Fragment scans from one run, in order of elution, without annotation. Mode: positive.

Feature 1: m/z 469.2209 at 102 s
93.0674	0.076
96.0803	0.096
124.1121	0.714
125.1136	0.077
137.0212	0.079
140.1067	0.046
177.0524	0.119
248.1302	0.085
249.0307	0.046
278.1453	0.044
290.1531	0.072
305.1660	0.093
306.1712	0.571
307.1773	0.234
308.1778	0.074
349.1880	0.043
466.2070	0.086
469.2253	1.000

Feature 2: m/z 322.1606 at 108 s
91.0487	0.149
93.0643	0.447
98.9676	0.071
124.1113	1.000
125.1109	0.200
127.0586	0.054
145.0256	0.059
152.0607	0.043
181.0500	0.221
223.1901	0.054
261.1405	0.038
273.1386	0.063
278.1392	0.084
304.1166	0.094
306.1394	0.074
307.1358	0.071

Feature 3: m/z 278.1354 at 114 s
91.0496	0.069
92.0540	0.035
93.0666	0.232
108.0856	0.025
110.0956	0.167
112.1079	0.022
120.0791	0.026
122.0290	0.042
140.1008	0.038
151.0387	0.441
152.0478	0.059
195.0609	0.024
235.0733	0.021
236.1413	0.027
251.0779	0.037
258.0799	0.016
278.1389	1.000

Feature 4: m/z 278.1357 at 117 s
91.0506	0.281
93.0686	0.453
98.9743	0.175
110.0954	0.270
120.0822	0.106
121.0425	0.146
122.0927	0.142
124.1098	0.617
140.1105	0.310
149.0587	0.223
151.0395	1.000
152.0477	0.204
181.0328	0.135
254.1846	0.106
270.0865	0.091

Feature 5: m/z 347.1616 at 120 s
91.0556	0.126
93.0675	0.301
124.1111	1.000
125.1167	0.113
128.9778	0.072
137.0573	0.145
147.0466	0.074
181.0759	0.063
207.0680	0.166
210.1424	0.097
211.1473	0.104
224.0721	0.057
275.0818	0.057
282.2186	0.047
301.1091	0.080
319.1729	0.047
331.1665	0.174
333.1527	0.079

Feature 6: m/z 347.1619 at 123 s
91.0487	0.139
93.0664	0.207
104.0634	0.044
109.1022	0.053
124.1121	1.000
128.0597	0.056
137.0581	0.226
138.0609	0.055
145.0244	0.053
151.0360	0.063
160.0496	0.057
175.0440	0.085
176.0721	0.101
207.0641	0.142
316.1483	0.068
319.1364	0.064
322.0814	0.051
331.1728	0.186

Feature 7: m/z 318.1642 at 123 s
93.0660	0.435
94.0809	0.193
103.0518	0.103
124.1121	1.000
131.0484	0.215
151.0433	0.136
159.0916	0.076
170.9945	0.172
174.9716	0.109
282.1296	0.079
288.1208	0.088
297.1049	0.085
300.0999	0.100
303.1487	0.082
316.1680	0.127

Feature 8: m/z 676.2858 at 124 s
91.0495	0.057
93.0681	0.166
124.1115	1.000
125.1166	0.096
177.0544	0.080
316.1566	0.155
317.1632	0.201
318.1673	0.137
333.1597	0.049

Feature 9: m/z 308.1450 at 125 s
91.0502	0.289
93.0665	0.509
94.0395	0.114
110.0962	0.404
119.0465	0.232
124.1109	0.379
125.0570	0.100
131.0448	0.215
132.0581	0.111
135.0425	0.109
137.0570	0.139
147.0426	0.274
150.0636	0.135
162.0691	0.142
181.0497	1.000
219.0859	0.100
226.1086	0.114
293.1271	0.132

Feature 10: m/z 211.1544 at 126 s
91.0511	0.317
92.0547	0.030
93.0670	0.586
94.0679	0.050
95.0795	0.110
96.0801	0.072
98.0940	0.035
108.0797	0.026
109.0857	0.024
111.0839	0.013
122.0941	0.021
124.1112	1.000
125.1161	0.074
140.1037	0.014
142.1182	0.015

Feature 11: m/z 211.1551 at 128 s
91.0504	0.245
92.0595	0.052
93.0662	0.328
94.0727	0.037
95.0696	0.069
124.1122	1.000
125.1157	0.147
142.1188	0.072
211.1579	0.192

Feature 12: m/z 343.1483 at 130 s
103.0521	0.130
115.0547	0.075
117.0644	0.069
119.0844	0.154
122.0342	0.090
124.1116	0.086
131.0474	0.151
132.0571	0.146
133.0654	0.059
137.0589	1.000
138.0616	0.116
143.0488	0.075
147.0786	0.274
160.0511	0.149
175.0752	0.385
176.0796	0.066
186.0709	0.071
340.2466	0.074

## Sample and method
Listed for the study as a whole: Solanum lycopersicum, Capsicum annuum, Solanum umbelliferum
MS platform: micrOTOF-Q II
Material: stem
Extract: ethyl acetate:methanol:water 2:2:1
Title: 3D Nightshades MTQ
